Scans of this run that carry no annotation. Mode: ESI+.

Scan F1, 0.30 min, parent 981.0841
979.582 90
944.033 148
943.990 111
923.003 156
922.008 999
921.907 86
914.856 111
825.301 99
677.985 103
677.010 82
659.383 132
657.072 82
633.053 148
538.885 95
526.512 132
505.105 156
486.177 90
484.198 103
481.943 86
455.949 148
419.121 86
398.007 144

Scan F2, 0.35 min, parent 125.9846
120.977 69
102.969 167
86.958 47
84.957 999

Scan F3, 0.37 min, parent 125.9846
102.969 181
84.957 999

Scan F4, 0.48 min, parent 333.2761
333.274 824
331.259 999
318.292 105
313.072 60
303.147 82
289.249 73
287.102 67
286.035 63
285.894 57
282.878 79
281.091 70
280.217 149
254.887 101
253.009 54
246.838 95
237.028 54
222.996 101
178.977 82
135.113 70
123.078 82
121.028 89
112.117 98

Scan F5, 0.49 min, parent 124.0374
124.037 999
111.003 48
80.047 78

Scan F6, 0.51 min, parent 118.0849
118.085 999
114.954 179

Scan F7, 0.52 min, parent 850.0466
850.044 428
808.992 158
808.002 999
695.985 67
675.970 75
655.983 62
599.083 38
591.980 38
563.966 67
552.893 33
525.914 44
512.062 36
472.492 57
342.936 38
340.961 34
337.956 39
319.926 47
317.950 42
248.915 113
247.936 39
234.960 38
227.931 42

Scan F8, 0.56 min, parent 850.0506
850.047 341
809.000 361
808.233 74
807.997 999
807.901 54
712.908 45
675.970 141
655.996 98
655.964 44
633.082 44
563.963 116
543.983 69
451.947 82
431.921 44
380.933 44
359.944 71
339.931 47
337.212 47
233.986 80
229.924 44
182.968 47
175.985 74

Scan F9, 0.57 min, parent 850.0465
850.050 490
808.994 93
807.999 999
695.029 43
686.340 42
675.973 123
673.942 42
593.178 65
583.975 45
563.983 105
530.383 42
514.756 66
511.307 60
471.954 43
465.511 53
451.953 115
416.770 57
387.837 53
340.003 42
339.936 43
297.925 47
125.034 48

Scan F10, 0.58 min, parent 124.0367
124.037 999
84.955 194
83.020 73

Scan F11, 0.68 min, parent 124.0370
124.036 999
122.057 66
104.023 89
84.955 63
80.046 122

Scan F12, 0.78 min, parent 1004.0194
999.605 57
958.335 62
945.984 101
945.009 108
943.990 999
875.636 72
830.941 52
804.156 98
779.120 62
759.100 54
695.949 95
653.308 70
624.066 52
545.012 62
500.361 72
415.266 52
411.042 52
377.801 62
322.924 57
267.903 93
86.906 83
84.908 59

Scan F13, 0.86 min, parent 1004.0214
945.232 106
945.004 426
944.905 106
944.066 90
943.994 999
824.113 82
775.835 82
767.221 94
736.873 74
710.212 102
698.528 156
693.516 86
691.386 102
687.684 74
629.068 74
517.962 94
359.241 82
328.961 143
87.096 102
86.100 151
84.077 328
83.019 111

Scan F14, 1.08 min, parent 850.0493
850.043 333
810.573 78
808.993 177
808.547 95
808.000 999
807.926 119
807.134 68
713.279 107
675.974 343
649.325 66
635.948 73
628.029 66
613.006 85
543.970 102
470.961 61
357.947 80
339.951 68
288.011 63
248.918 73
212.928 63
191.021 83
173.990 70

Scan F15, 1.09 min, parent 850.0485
850.041 752
810.023 116
809.005 250
807.996 999
806.753 81
761.638 91
696.019 66
683.221 100
675.979 135
662.647 69
655.973 116
571.175 81
491.709 85
473.131 63
469.971 63
461.772 66
453.958 63
411.938 69
359.956 88
299.920 69
247.930 78
185.949 66

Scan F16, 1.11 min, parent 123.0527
123.116 198
123.055 999
122.097 208
122.016 386

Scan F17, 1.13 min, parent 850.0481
850.047 456
808.997 195
808.005 999
807.786 65
706.040 60
682.576 80
675.990 73
655.973 85
635.907 75
597.754 58
594.000 58
592.978 73
567.228 68
563.974 83
523.497 63
501.024 110
451.958 83
378.923 58
246.920 115
245.933 73
212.911 60
205.082 65

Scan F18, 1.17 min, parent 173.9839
173.982 999
167.965 95
164.049 91
157.008 118
156.108 87
155.972 892
154.968 95
150.967 340
149.957 142
148.975 99
142.946 87
132.954 355
131.957 87
131.930 154
130.997 126
129.992 103
129.018 115
124.974 126
122.995 107
111.982 316
109.099 126
100.991 87

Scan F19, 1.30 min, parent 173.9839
173.984 999
167.958 95
165.001 51
157.976 78
156.109 78
155.972 385
155.945 108
154.963 64
150.968 297
149.959 159
133.978 95
132.956 135
132.900 67
116.983 71
116.965 44
111.983 226
84.044 98

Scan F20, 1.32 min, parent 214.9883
210.988 182
209.981 506
203.132 149
199.151 112
193.976 124
192.998 344
191.973 626
188.983 162
184.127 116
183.117 112
174.978 245
173.986 999
173.963 149
171.991 158
167.972 133
167.148 116
155.980 133
150.969 361
132.961 240
131.947 108
125.986 149
116.981 162

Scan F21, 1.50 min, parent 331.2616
331.265 999
329.245 122
329.117 95
320.995 82
313.305 105
312.278 211
292.037 78
275.947 85
270.109 109
269.892 88
255.124 99
239.237 156
238.175 92
233.031 78
218.948 88
196.174 82
184.930 85
167.023 88
164.988 173
163.149 75
145.098 102
90.061 95

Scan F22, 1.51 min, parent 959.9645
959.970 999
958.010 93
957.977 109
922.009 76
897.242 60
893.817 49
854.753 63
820.935 56
785.867 58
713.978 60
694.384 65
660.702 51
619.979 65
587.452 51
583.848 46
580.659 63
505.108 56
485.030 70
396.905 60
380.934 60
331.910 46
135.001 60

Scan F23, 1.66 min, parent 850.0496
850.057 453
811.933 53
808.989 109
808.000 999
807.914 78
804.033 60
767.334 62
723.859 64
675.933 69
616.358 53
616.149 60
543.947 53
528.010 69
519.665 84
439.147 67
437.241 71
320.911 55
284.982 53
277.019 58
251.919 51
246.918 78
175.987 51

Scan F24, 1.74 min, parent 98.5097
97.000 339
96.008 660
87.003 999

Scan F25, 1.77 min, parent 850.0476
850.044 400
810.010 53
809.048 75
809.002 137
808.145 66
807.999 999
806.664 51
785.439 56
770.143 53
740.097 51
675.602 53
655.981 137
648.876 75
566.035 56
543.818 92
525.402 66
525.236 58
451.958 77
369.003 49
227.923 56
209.909 53
175.038 56

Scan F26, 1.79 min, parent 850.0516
850.045 286
810.010 49
809.010 101
808.003 999
807.876 56
676.021 63
645.550 83
645.050 47
612.144 67
602.128 60
576.452 80
569.672 47
543.943 63
340.918 67
321.939 47
306.984 65
297.937 47
266.930 96
248.920 63
204.088 63
145.032 51
134.999 54

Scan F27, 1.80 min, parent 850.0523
850.059 934
828.392 143
810.027 135
809.026 291
807.992 999
801.946 119
790.012 147
761.391 139
730.459 139
675.995 147
649.314 115
647.230 131
625.126 127
563.968 217
543.388 147
493.006 123
440.001 139
431.952 213
399.448 139
331.777 115
319.935 168
245.937 135

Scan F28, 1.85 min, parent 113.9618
113.961 999
108.961 122
100.940 102
94.022 173
91.026 66
90.944 209
90.881 168

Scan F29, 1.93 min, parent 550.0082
538.493 161
532.902 139
530.368 126
527.525 243
527.147 161
526.991 999
526.508 495
478.911 174
474.935 122
410.426 169
363.197 130
341.069 139
321.937 122
309.115 122
297.015 130
267.153 161
263.061 165
247.087 143
151.009 178
149.012 230
133.973 334
115.958 261

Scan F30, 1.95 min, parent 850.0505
850.054 146
821.919 73
810.007 60
808.993 153
808.933 68
808.005 999
787.459 75
739.258 78
693.995 68
675.982 233
655.978 75
544.981 68
531.325 65
522.923 75
517.452 63
459.204 80
451.957 78
433.936 70
360.942 68
340.934 118
243.954 75
141.073 60

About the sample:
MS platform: maXis
Study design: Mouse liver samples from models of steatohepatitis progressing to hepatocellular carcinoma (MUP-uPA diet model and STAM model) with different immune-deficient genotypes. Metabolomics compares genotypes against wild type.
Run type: blank
Data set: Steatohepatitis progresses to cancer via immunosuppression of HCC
